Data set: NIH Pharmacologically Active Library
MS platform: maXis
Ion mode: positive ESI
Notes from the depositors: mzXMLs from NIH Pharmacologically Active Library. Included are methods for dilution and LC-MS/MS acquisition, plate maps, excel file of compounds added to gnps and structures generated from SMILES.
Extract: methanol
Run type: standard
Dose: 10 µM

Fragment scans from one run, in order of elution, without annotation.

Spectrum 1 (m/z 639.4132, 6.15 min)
120.140 26
125.018 26
127.038 26
141.041 25
155.068 65
171.059 26
180.834 25
199.094 50
200.109 26
201.106 31
215.097 34
271.149 28
287.139 46
301.143 29
325.042 25
329.048 29
330.114 24
346.092 25
347.157 43
347.296 26
365.054 31
365.226 26
375.209 40
419.212 24
450.235 28
465.988 24
491.996 26
501.614 30
508.489 24
514.245 26
537.425 27
553.292 48
553.306 30
555.303 24
570.603 24
639.405 999

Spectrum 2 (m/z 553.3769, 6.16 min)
74.900 157
115.070 124
115.966 165
127.036 130
139.070 112
156.078 118
171.061 254
183.105 136
184.101 154
188.065 121
193.082 124
198.092 112
200.106 163
200.988 109
226.050 145
244.134 121
276.981 133
278.275 115
287.148 106
296.020 103
303.126 118
304.167 103
313.179 92
313.964 124
329.175 127
355.061 163
361.231 112
372.154 118
408.373 148
424.108 98
465.245 127
505.074 98
533.597 112
535.185 130
549.997 95
551.350 999

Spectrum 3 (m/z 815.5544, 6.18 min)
126.024 43
166.028 43
226.951 50
254.739 56
268.850 46
281.725 56
301.146 50
302.264 48
333.951 43
347.856 50
357.100 44
408.892 63
419.158 48
437.392 44
440.127 43
448.859 58
474.434 54
495.148 43
523.402 48
532.843 55
536.377 74
536.410 50
536.571 61
537.272 91
537.392 999
538.394 537
538.529 48
538.874 51
539.393 139
554.056 52
609.129 61
616.960 48
665.343 62
676.028 48
685.735 47
688.020 65

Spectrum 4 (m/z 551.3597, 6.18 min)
127.038 72
128.044 80
155.067 108
171.070 104
189.073 88
191.996 90
199.082 76
201.098 69
206.888 100
229.944 88
243.935 100
246.066 65
247.113 69
247.930 80
250.132 94
250.941 106
256.097 94
279.145 67
285.929 72
287.144 118
303.141 100
310.226 65
313.164 98
313.186 69
319.141 72
331.167 96
348.982 67
372.150 82
422.105 65
425.209 69
433.525 118
465.252 358
540.219 74
548.807 110
549.147 65
551.353 999

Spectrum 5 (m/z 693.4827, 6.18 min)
202.081 67
222.972 89
224.118 75
233.079 87
234.991 52
254.895 67
271.149 75
273.122 55
301.144 95
356.882 69
357.424 79
359.395 67
383.088 91
385.164 123
406.088 67
418.869 67
428.851 73
436.090 71
464.674 91
519.816 50
537.346 69
537.388 87
539.826 65
544.368 99
546.757 75
616.354 52
618.365 61
622.400 105
629.446 57
632.376 71
644.632 61
665.933 63
687.044 61
691.412 71
691.553 61
693.474 999

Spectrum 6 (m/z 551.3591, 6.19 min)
62.888 42
65.074 40
81.893 42
111.040 67
112.049 62
125.063 39
127.036 122
139.071 37
142.057 43
144.038 36
156.076 36
164.970 41
188.063 40
199.094 156
201.073 47
214.119 54
215.080 61
259.106 35
273.168 40
276.107 40
287.144 96
303.152 93
331.176 73
340.857 40
409.295 40
425.215 85
452.951 42
465.176 44
465.247 100
466.249 50
466.474 35
467.244 58
479.263 36
484.353 39
494.391 39
551.352 999

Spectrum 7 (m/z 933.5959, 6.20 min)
149.974 63
197.952 51
251.794 55
273.830 48
285.106 56
304.820 43
304.914 58
317.320 50
339.125 61
346.862 45
351.235 66
369.196 45
371.053 52
372.131 47
373.292 50
419.182 134
420.186 72
426.365 50
461.060 45
469.151 52
470.165 56
491.060 61
494.599 46
498.738 53
537.393 999
537.475 58
538.392 326
539.398 165
540.398 82
562.115 53
574.346 45
576.026 48
607.323 48
646.099 56
748.012 58
769.685 56

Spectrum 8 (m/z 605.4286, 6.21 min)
111.841 47
119.088 40
158.967 44
166.960 31
226.960 47
248.998 34
269.925 46
284.152 37
289.170 39
297.068 36
313.164 42
344.863 42
353.155 36
403.177 40
403.413 36
411.787 41
426.871 33
437.235 32
446.951 34
465.932 33
490.306 32
491.704 36
525.764 38
534.522 48
537.362 36
537.406 46
538.392 43
540.701 43
545.451 37
546.813 36
550.954 32
559.560 42
567.915 32
599.354 80
603.352 36
605.422 999

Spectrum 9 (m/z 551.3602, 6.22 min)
115.970 65
123.085 75
140.081 64
141.046 69
150.030 93
155.067 62
156.067 62
157.083 72
158.925 56
165.088 56
171.060 137
171.121 67
172.800 57
199.096 57
215.087 77
218.075 82
235.043 56
246.888 80
253.138 75
271.107 60
273.129 56
287.150 72
303.140 83
313.175 75
354.200 56
386.098 52
428.802 64
443.160 57
448.004 88
463.217 57
465.244 67
466.242 118
480.245 78
507.296 69
533.561 59
551.357 999

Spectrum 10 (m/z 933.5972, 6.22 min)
130.985 90
133.984 106
203.047 98
247.313 138
265.178 92
267.794 109
276.952 100
286.213 100
289.194 98
352.210 122
357.090 95
360.275 92
364.359 92
378.354 122
386.164 133
399.227 147
417.165 100
419.180 391
420.177 128
420.756 95
421.195 133
437.947 136
454.392 109
480.458 119
481.951 125
489.545 95
534.780 103
537.395 999
538.393 535
538.475 119
539.391 149
621.165 98
658.998 106
700.755 90
704.411 100
832.905 92

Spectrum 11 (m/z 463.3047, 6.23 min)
135.099 178
136.077 201
156.075 162
163.148 171
175.147 132
183.100 165
189.169 145
190.928 145
193.073 125
199.091 155
203.138 155
215.084 129
216.982 178
220.988 99
221.841 168
226.116 148
243.295 145
269.059 125
308.319 92
308.920 132
311.940 145
332.092 125
335.233 112
336.218 171
337.155 148
341.060 115
346.270 119
366.151 102
366.334 155
382.158 142
385.164 96
388.785 102
392.203 155
403.186 129
461.360 148
463.303 999

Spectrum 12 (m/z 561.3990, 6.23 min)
161.138 54
167.210 34
180.925 29
201.934 45
212.163 54
216.125 52
220.935 59
250.958 43
259.091 28
288.196 36
294.095 47
294.273 55
327.253 54
341.409 43
344.221 43
356.827 66
357.146 42
360.823 34
364.937 39
371.165 49
386.125 52
393.203 42
452.015 49
472.759 40
486.906 38
487.297 32
511.802 33
513.334 42
532.325 45
533.262 63
559.283 55
561.396 999

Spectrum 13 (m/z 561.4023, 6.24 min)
132.984 43
135.122 48
139.958 37
199.096 39
202.002 60
205.154 38
216.986 53
220.931 39
231.126 66
233.980 41
280.907 42
280.931 44
287.146 37
306.351 44
321.261 49
324.010 40
325.143 51
329.384 47
331.099 40
339.188 39
358.110 40
371.234 40
390.196 43
393.196 82
393.218 82
394.212 39
412.175 37
426.789 43
439.159 37
453.536 39
468.351 45
484.279 42
489.355 42
518.107 43
552.278 47
561.395 999

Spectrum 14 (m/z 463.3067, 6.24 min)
111.038 441
127.034 500
127.054 592
142.062 430
155.074 581
156.077 418
171.103 372
188.010 441
196.968 453
199.090 999
215.099 523
216.995 488
220.229 546
234.998 500
243.115 628
250.847 383
297.906 488
315.882 500
320.191 488
337.164 407
339.224 395
359.411 418
362.788 360
364.184 372
370.785 534
374.439 407
377.184 871
380.083 372
383.142 407
385.054 360
403.130 488
404.994 418
410.194 383
419.086 418
420.370 395
431.241 511

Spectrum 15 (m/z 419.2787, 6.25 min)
131.987 131
133.926 140
134.071 143
135.924 107
156.067 95
160.101 116
171.061 83
189.131 116
211.225 89
216.977 104
218.896 134
221.062 152
225.117 134
230.860 101
234.985 149
262.008 92
263.053 113
265.136 119
270.187 125
276.889 101
293.138 152
295.144 74
297.076 92
307.868 131
320.223 104
327.195 143
331.113 110
357.218 86
363.118 116
372.293 98
375.298 95
385.179 119
404.882 83
406.674 74
417.238 119
419.276 999

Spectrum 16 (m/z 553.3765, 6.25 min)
54.080 46
97.956 126
118.005 316
130.126 230
139.070 230
151.149 190
171.059 293
175.154 195
201.005 161
226.901 212
252.198 270
256.965 281
294.949 276
309.887 161
375.102 235
384.402 69
400.266 144
405.162 264
438.968 121
466.238 138
473.213 218
479.264 75
480.249 201
481.074 224
484.029 46
499.214 166
501.168 235
505.120 149
533.051 166
549.885 166
550.245 144
551.352 999
553.372 138

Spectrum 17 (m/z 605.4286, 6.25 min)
123.118 230
178.942 236
188.141 285
216.986 242
232.958 205
234.998 267
250.970 310
261.020 174
264.867 273
282.277 230
296.016 174
329.934 329
335.164 199
349.150 205
349.205 217
386.180 316
406.185 261
407.156 236
407.248 205
435.322 254
437.114 254
443.843 230
470.761 217
504.252 236
534.863 254
537.398 453
538.388 230
539.407 230
540.234 273
540.901 205
545.200 223
556.744 230
561.328 180
573.717 180
599.375 279
605.423 999

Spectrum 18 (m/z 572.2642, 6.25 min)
94.942 64
103.992 57
105.009 69
107.044 60
109.103 85
137.007 53
167.019 181
168.033 375
198.989 58
199.015 58
200.004 999
201.009 128
201.039 73
201.996 278
202.122 70
203.010 56
243.159 49
248.200 77
254.017 177
255.020 80
255.124 49
272.027 93
272.071 54
273.034 64
283.830 52
296.873 76
325.129 50
332.043 68
347.905 85
440.212 810
441.216 312
442.213 214
552.189 50
570.366 61

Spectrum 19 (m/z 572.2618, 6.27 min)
100.947 70
142.005 83
151.009 80
163.804 69
167.027 59
168.033 340
180.805 61
187.100 80
198.996 94
200.006 999
201.007 262
201.999 137
225.108 75
228.023 81
243.016 91
254.018 338
272.028 168
273.036 83
289.160 69
294.000 59
307.809 83
332.037 64
350.039 62
385.172 69
402.894 69
409.082 94
411.966 91
429.730 67
439.686 64
440.212 675
441.214 482
441.382 83
442.211 117
461.750 78
482.210 72
491.295 91

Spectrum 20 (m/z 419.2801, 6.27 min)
123.116 146
127.040 138
144.964 183
162.947 138
168.949 146
194.981 161
204.850 146
257.946 138
277.160 165
282.083 165
293.126 251
296.750 150
302.784 94
310.841 120
313.196 112
320.811 172
325.140 131
334.177 135
342.234 112
344.048 101
366.925 138
374.166 157
379.102 146
401.346 105
406.197 138
414.734 123
419.276 999

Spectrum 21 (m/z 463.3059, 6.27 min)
109.099 110
156.080 143
185.112 120
191.143 175
206.975 152
210.838 110
219.084 126
219.137 130
225.132 91
226.050 143
242.923 188
253.734 114
262.853 120
271.894 110
286.250 120
293.771 149
297.186 146
301.145 104
308.089 114
313.214 130
346.225 101
365.146 136
377.180 140
383.159 104
385.160 263
387.296 140
393.217 107
402.399 110
405.223 140
419.188 114
434.870 97
438.193 143
452.392 149
458.275 126
461.181 91
463.303 999

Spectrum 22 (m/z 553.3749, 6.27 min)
102.933 352
107.091 345
127.031 560
151.039 323
159.940 244
186.040 251
199.096 295
206.883 309
277.210 187
287.190 266
290.953 223
291.109 36
298.047 323
306.836 151
307.327 223
313.182 280
314.180 259
371.150 251
385.168 180
396.916 216
411.065 208
439.176 323
451.187 280
464.152 165
469.743 208
485.704 273
518.851 251
532.312 223
532.440 172
549.289 165
551.105 273
551.347 999

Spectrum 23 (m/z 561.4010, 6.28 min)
180.949 258
197.110 245
231.169 298
261.934 291
291.157 225
315.228 271
330.115 119
331.117 179
347.671 377
371.460 79
376.286 152
385.187 291
392.476 311
402.723 284
466.522 298
473.439 245
497.358 232
511.325 265
513.362 192
515.963 185
550.017 152
559.378 172
559.415 324
559.877 53
561.398 999

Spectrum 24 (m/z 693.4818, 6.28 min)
110.967 118
131.065 100
211.845 137
211.955 84
216.989 58
231.823 113
234.995 92
253.113 131
254.950 126
258.016 79
274.147 108
334.956 97
361.406 150
385.164 116
389.166 97
404.950 55
406.189 105
441.256 87
448.245 110
491.798 145
495.974 95
538.389 74
543.172 147
549.508 66
572.469 63
573.222 100
596.115 100
599.370 116
602.512 63
613.496 89
627.681 74
634.366 87
641.812 87
683.528 71
691.450 121
693.477 999

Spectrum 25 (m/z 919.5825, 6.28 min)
95.004 258
133.059 265
148.969 462
229.918 272
236.015 387
248.997 251
249.928 251
256.905 306
339.192 313
358.947 292
385.177 251
401.003 292
401.225 245
405.168 870
406.149 320
407.329 306
412.172 258
433.958 272
453.947 285
503.439 251
531.348 258
537.394 544
544.002 340
545.954 279
546.945 306
565.963 775
621.091 245
643.921 320
648.672 292
652.079 306
655.972 279
677.956 646
677.979 510
789.861 353
789.988 999
790.990 313

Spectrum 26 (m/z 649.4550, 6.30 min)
72.914 83
114.102 83
186.874 83
198.973 75
204.949 87
230.996 85
234.988 71
241.916 77
270.887 83
287.139 75
296.123 71
310.058 77
314.031 75
385.165 199
388.173 71
403.184 81
409.126 67
418.108 87
419.697 63
488.876 71
507.502 75
537.383 109
548.393 53
559.806 55
568.300 67
573.212 101
577.542 65
577.633 85
593.386 65
594.293 69
596.343 67
600.374 85
609.312 85
635.755 73
647.424 73
649.447 999

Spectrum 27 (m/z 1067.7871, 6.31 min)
130.956 201
275.040 180
280.881 108
311.848 185
313.179 530
315.157 185
345.237 116
382.894 108
407.032 136
441.143 169
493.242 185
520.184 165
537.398 160
538.392 193
544.643 221
551.235 128
551.430 132
553.372 574
553.384 999
553.738 148
554.380 525
555.364 373
555.482 148
556.415 148
567.010 132
574.318 189
635.268 128
668.680 249
732.121 156
778.219 124
801.336 136
839.501 112
857.066 112
868.876 193
948.756 112
1004.242 148

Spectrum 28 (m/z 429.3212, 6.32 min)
83.914 46
153.976 69
186.939 62
193.035 46
202.059 64
213.877 62
216.854 44
244.041 68
250.138 49
261.129 82
261.255 62
282.189 71
288.162 75
309.249 79
311.296 64
321.207 75
322.893 53
323.193 33
324.321 62
326.907 60
356.913 73
359.795 53
370.187 57
385.164 68
388.192 46
405.154 37
411.198 64
412.789 91
423.116 108
427.323 49
429.315 999

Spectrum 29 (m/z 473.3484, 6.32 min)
123.054 835
170.097 600
177.170 999
188.103 600
206.185 690
212.900 654
221.939 672
225.975 763
230.114 654
305.028 763
340.200 436
347.148 745
347.177 200
351.157 508
361.137 636
385.179 363
390.313 636
407.164 563
429.263 618
439.726 145
441.184 727

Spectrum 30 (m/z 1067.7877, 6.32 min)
206.013 142
220.941 158
226.951 142
258.844 155
313.176 201
314.181 112
315.182 109
344.919 109
384.862 135
411.093 129
466.087 99
469.203 125
512.721 112
513.316 139
537.438 112
537.475 105
542.387 168
549.250 191
552.113 152
553.115 129
553.379 999
553.442 119
554.402 346
554.599 115
555.364 178
618.207 102
619.355 115
640.702 109
642.754 115
698.043 135
733.661 125
771.530 102
778.379 145
789.938 158
797.750 112
833.335 198

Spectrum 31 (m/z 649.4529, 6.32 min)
121.073 258
133.078 138
180.944 164
215.996 218
218.036 146
225.150 178
235.003 155
235.996 164
262.859 124
289.867 129
298.975 231
326.199 133
329.854 160
335.747 178
359.255 133
375.151 138
385.171 195
403.157 204
403.191 209
409.867 142
484.134 124
485.220 169
492.910 133
534.384 178
537.389 346
537.425 138
538.389 142
553.316 129
561.101 155
563.203 151
591.332 151
599.369 129
603.381 204
604.418 195
637.637 124
649.447 999

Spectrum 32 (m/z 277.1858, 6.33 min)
59.988 478
74.108 584
103.953 96
133.876 393
138.013 319
142.081 404
144.965 489
149.030 978
150.030 266
173.053 478
173.129 425
193.046 765
198.970 489
214.046 436
216.989 436
217.986 468
233.155 510
253.908 457
254.060 468
271.062 999

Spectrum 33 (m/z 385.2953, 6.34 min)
99.090 606
115.874 737
126.962 999
130.962 540
135.963 802
145.962 524
146.133 753
157.093 819
159.003 737
181.113 737
182.963 327
184.890 720
190.038 508
198.967 426
201.010 868
207.972 262
208.239 426
215.110 573
217.099 524
234.991 311
237.856 737
243.174 819
249.230 557
271.058 589
283.040 246
302.136 475
305.129 524
341.192 704

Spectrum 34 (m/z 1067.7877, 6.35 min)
207.077 229
229.073 163
264.194 149
300.978 271
311.139 177
312.752 191
313.174 261
314.170 182
337.771 159
346.811 140
406.815 261
407.196 233
437.218 131
454.766 159
467.201 154
490.796 191
537.404 369
538.402 173
538.464 219
539.388 149
547.317 201
551.249 233
551.386 233
552.421 219
552.680 159
553.377 999
554.369 625
555.357 215
555.396 140
555.403 182
556.340 163
556.411 159
579.884 173
626.958 145
681.656 191
926.069 210

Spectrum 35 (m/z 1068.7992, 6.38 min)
201.047 248
250.999 248
263.195 200
275.304 289
288.869 276
292.697 407
313.177 475
314.180 220
349.168 372
371.130 234
380.230 262
386.943 214
405.960 400
428.802 269
443.860 234
447.204 255
538.413 227
549.470 296
552.394 248
553.369 999
554.103 351
554.388 413
555.373 648
556.373 289
557.251 241
557.905 241
597.256 324
640.858 214
661.647 248
661.760 358
680.035 317
816.563 351
883.552 269
953.150 220
978.653 220
1029.738 248

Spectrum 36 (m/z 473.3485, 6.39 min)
113.971 90
139.006 48
168.944 68
210.084 40
229.287 44
247.163 68
254.035 58
294.846 100
313.146 88
316.204 32
320.038 20
324.719 52
326.731 44
348.867 106
367.176 60
374.138 58
378.439 94
382.917 72
385.163 54
386.164 80
399.393 54
405.182 98
408.792 56
425.383 66
429.284 82
473.343 999

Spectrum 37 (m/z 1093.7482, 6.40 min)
62.915 207
170.931 268
203.007 202
222.951 295
240.956 835
242.932 251
242.958 448
243.958 262
371.156 240
384.941 191
409.146 562
409.295 268
410.158 202
411.141 393
412.144 240
465.748 289
485.181 191
505.164 202
509.373 224
537.383 251
538.401 197
549.446 240
576.198 213
577.334 994
578.342 999
579.250 197
579.326 862
580.327 437
582.340 191
583.371 191
596.366 229
600.363 197
766.535 262
787.244 207
798.723 207
992.518 229

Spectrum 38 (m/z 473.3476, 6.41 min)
130.996 99
132.088 163
134.891 93
155.035 128
156.891 107
176.897 75
186.925 93
221.104 157
233.225 61
287.183 40
288.919 101
315.122 88
341.869 101
344.224 96
348.833 91
369.143 69
381.291 120
387.150 80
401.756 101
421.975 99
429.276 99
433.294 80
445.249 43
450.725 101
455.203 107
461.159 88
466.964 64
470.524 53
473.343 999

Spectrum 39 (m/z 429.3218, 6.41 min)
107.973 57
111.082 80
135.115 76
136.972 61
184.109 93
225.748 52
234.988 76
237.120 50
239.929 30
241.885 87
246.197 83
261.033 70
272.186 59
278.135 61
283.177 78
286.758 43
288.206 72
314.949 83
321.132 43
325.204 69
337.295 57
342.171 69
357.857 28
371.157 61
385.183 59
386.168 57
387.127 80
403.190 117
408.852 61
423.117 54
429.315 999

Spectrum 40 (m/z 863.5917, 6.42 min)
117.092 130
120.926 161
141.011 151
188.122 140
201.008 126
246.772 158
261.953 144
273.040 151
275.040 137
280.904 147
317.146 137
347.203 144
348.124 172
349.176 999
349.879 140
350.172 526
351.172 266
351.213 186
351.288 130
351.862 126
352.038 144
355.354 147
369.200 130
385.170 130
465.971 203
482.664 137
537.176 210
537.392 656
538.393 571
539.395 196
541.391 137
547.200 147
577.810 161
660.460 126
726.488 172
795.556 130
